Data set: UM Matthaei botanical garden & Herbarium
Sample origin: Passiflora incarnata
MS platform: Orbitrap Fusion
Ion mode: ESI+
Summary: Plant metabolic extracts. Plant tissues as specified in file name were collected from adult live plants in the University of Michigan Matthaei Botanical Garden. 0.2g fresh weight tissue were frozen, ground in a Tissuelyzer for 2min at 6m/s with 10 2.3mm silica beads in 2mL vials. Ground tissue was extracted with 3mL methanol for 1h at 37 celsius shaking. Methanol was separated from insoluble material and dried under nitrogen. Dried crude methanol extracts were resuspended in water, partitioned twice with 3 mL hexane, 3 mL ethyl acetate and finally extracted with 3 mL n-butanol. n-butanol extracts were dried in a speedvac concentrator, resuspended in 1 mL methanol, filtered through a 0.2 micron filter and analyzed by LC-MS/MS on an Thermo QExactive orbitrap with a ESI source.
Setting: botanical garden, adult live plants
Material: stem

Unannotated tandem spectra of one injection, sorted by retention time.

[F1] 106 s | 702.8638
strong (>30%): 226.952
medium (5-30%): 90.977 158.964 294.939 362.927
weak (<5%): 430.914

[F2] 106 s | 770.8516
strong (>30%): 226.952
medium (5-30%): 90.977 158.964 294.940 362.927 430.914

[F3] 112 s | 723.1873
strong (>30%): 261.028 321.050 381.071 399.082 441.092
medium (5-30%): 279.039 291.038 351.058 441.036
weak (<5%): 65.014 184.069 274.795 581.869

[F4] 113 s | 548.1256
strong (>30%): 251.993 306.999 391.051 409.059 427.070 548.123
medium (5-30%): 55.931 57.965 95.962 99.122 158.082 167.936 180.063 206.046 268.995 269.998 271.014 288.007 343.012 374.023 392.029 429.029

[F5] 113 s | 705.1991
strong (>30%): 548.124
medium (5-30%): 334.308 334.342 366.122 391.056 409.061 427.072 566.135 627.332

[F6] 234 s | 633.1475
strong (>30%): 633.143
medium (5-30%): 453.081 471.091 513.099
weak (<5%): 154.088 318.222 381.058 435.068 577.461 615.130

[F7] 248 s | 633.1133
strong (>30%): 633.116
medium (5-30%): 369.028 387.040 492.064 507.069 552.082 573.098
weak (<5%): 154.921 217.839 310.332 399.045 405.045 429.053

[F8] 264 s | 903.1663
strong (>30%): 369.028 387.039 399.039 417.050 471.059 489.072 663.082 783.125
medium (5-30%): 351.016 381.030 405.052 411.038 429.049 435.039 453.050 645.073 681.094 693.093
weak (<5%): 143.021 194.915 423.042 512.084

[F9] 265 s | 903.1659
strong (>30%): 369.029 387.039 399.039 471.061 489.071 663.082 783.121
medium (5-30%): 351.019 381.029 405.050 411.039 417.050 423.041 429.050 435.041 453.050 645.075 681.089 693.094
weak (<5%): 359.044 422.051 674.055

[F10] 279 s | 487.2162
strong (>30%): 487.215
medium (5-30%): 86.097 215.139 243.135 245.185
weak (<5%): 104.039 222.201 335.095

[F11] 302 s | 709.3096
strong (>30%): 520.209
medium (5-30%): 355.128 367.129 488.178 552.232
weak (<5%): 75.082 100.918 113.870 134.018 150.894 162.989 171.201 287.078 302.077 309.892 343.061 627.241

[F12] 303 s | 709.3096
strong (>30%): 520.208 552.234
medium (5-30%): 355.129 367.130 488.183
weak (<5%): 94.952 525.808

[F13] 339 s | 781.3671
strong (>30%): 268.154
medium (5-30%): 194.081 204.066 212.092 334.342 375.192
weak (<5%): 70.097 73.999 182.082 200.092 301.119 319.129 357.144 393.204 422.191 746.266 751.421

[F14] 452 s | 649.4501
strong (>30%): 177.089 193.120 207.099 223.130 253.141
medium (5-30%): 131.107 269.172 299.183 369.225
weak (<5%): 59.050 179.105 239.161 251.125 267.157 283.151 293.172 297.167 339.213 433.277 455.297

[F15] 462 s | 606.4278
strong (>30%): 177.088 178.092 207.099 223.130 224.134 253.141 254.144 547.271
medium (5-30%): 193.120 194.123 208.102 295.188 296.190 299.183 325.198 326.202 371.240 372.243 459.218 519.238 546.263 574.258

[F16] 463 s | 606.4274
strong (>30%): 177.089 178.093 207.099 223.130 224.134 253.141 254.144
medium (5-30%): 193.120 194.124 208.103 283.152 295.188 296.191 325.198 326.201 371.240 372.244 459.218 519.240 546.261 547.271 574.259

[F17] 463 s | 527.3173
strong (>30%): 379.207 465.280 497.306
medium (5-30%): 263.123 349.196 527.317
weak (<5%): 188.054 217.080 263.096 303.154 335.180 347.180 423.232

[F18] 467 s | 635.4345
strong (>30%): 177.088 207.099 223.130 253.141
medium (5-30%): 163.073 179.104 193.120 209.115 239.125 295.188 325.199 371.241
weak (<5%): 59.050 131.107 255.157 269.173 283.152 285.167 293.171 299.183 339.212 369.224

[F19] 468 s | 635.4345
strong (>30%): 177.089 207.099 223.131 253.141
medium (5-30%): 163.073 179.104 193.120 239.126 269.173 295.189 325.198 371.240
weak (<5%): 59.050 131.107 209.115 255.157 285.168 297.168 299.183 339.212 341.231 369.224

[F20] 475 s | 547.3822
strong (>30%): 177.088 207.099 295.188
medium (5-30%): 163.073 193.120 223.130 239.125 253.141 281.172 325.198 357.224
weak (<5%): 131.107 179.104 249.146 269.135 295.154 311.183 339.214 367.246 399.272 413.287 514.950

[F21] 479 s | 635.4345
strong (>30%): 177.088 179.104 193.120 207.099 223.130 253.141
medium (5-30%): 131.107 163.073 209.115 239.125 255.156
weak (<5%): 59.050 251.125 269.136 269.171 285.167 293.171 297.168 325.198 339.213 355.209 369.224

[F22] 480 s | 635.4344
strong (>30%): 177.089 179.104 193.120 207.099 223.130 253.141
medium (5-30%): 131.107 163.073 209.115 239.125 255.157
weak (<5%): 59.050 251.126 267.156 269.141 269.171 285.167 297.167 325.198 339.213 355.209 369.225

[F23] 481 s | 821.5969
strong (>30%): 177.089 193.120 223.130
medium (5-30%): 131.107 207.099 209.151 239.162 309.204
weak (<5%): 59.050 75.045 96.057 179.104 221.116 251.126 253.141 267.156 293.173 297.167 307.188 339.214 373.258 821.603

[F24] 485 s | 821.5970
strong (>30%): 177.089 193.120 223.130
medium (5-30%): 131.107 207.099 209.151 239.162 309.204
weak (<5%): 59.050 75.045 127.076 179.104 251.126 253.141 267.156 293.172 307.189 339.215 357.226 373.257 469.314 585.400

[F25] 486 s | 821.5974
strong (>30%): 177.089 193.120 223.130
medium (5-30%): 131.107 207.099 209.151 239.162 309.204
weak (<5%): 59.050 127.076 179.104 253.141 267.156 293.173 307.188 339.215 373.259 455.296 821.601

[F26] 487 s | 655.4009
strong (>30%): 509.306 655.399
medium (5-30%): 595.379 637.599
weak (<5%): 60.045 262.255 263.258 280.264 281.267 319.225 391.205 477.279 627.406

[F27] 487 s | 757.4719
strong (>30%): 184.074 757.465
medium (5-30%): 185.077
weak (<5%): 125.000

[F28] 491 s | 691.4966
strong (>30%): 177.089 193.120 223.130 253.141
medium (5-30%): 207.099 265.178 269.172 295.188
weak (<5%): 59.050 131.107 179.105 209.151 239.162 251.126 267.157 297.168 311.219 325.198 339.213 341.230 369.225 411.274

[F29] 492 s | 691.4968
strong (>30%): 177.089 193.120 223.130
medium (5-30%): 207.099 253.141 265.177 269.172 295.188
weak (<5%): 59.050 131.107 179.104 209.150 239.162 251.125 267.157 297.168 309.204 311.219 325.199 339.215 341.230 411.273

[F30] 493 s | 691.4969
strong (>30%): 177.089 193.120 207.099 223.130
medium (5-30%): 253.141 269.172 295.188
weak (<5%): 59.050 131.107 179.105 209.150 239.161 251.126 265.178 267.157 293.171 311.221 325.199 339.214 341.229 369.225 411.273
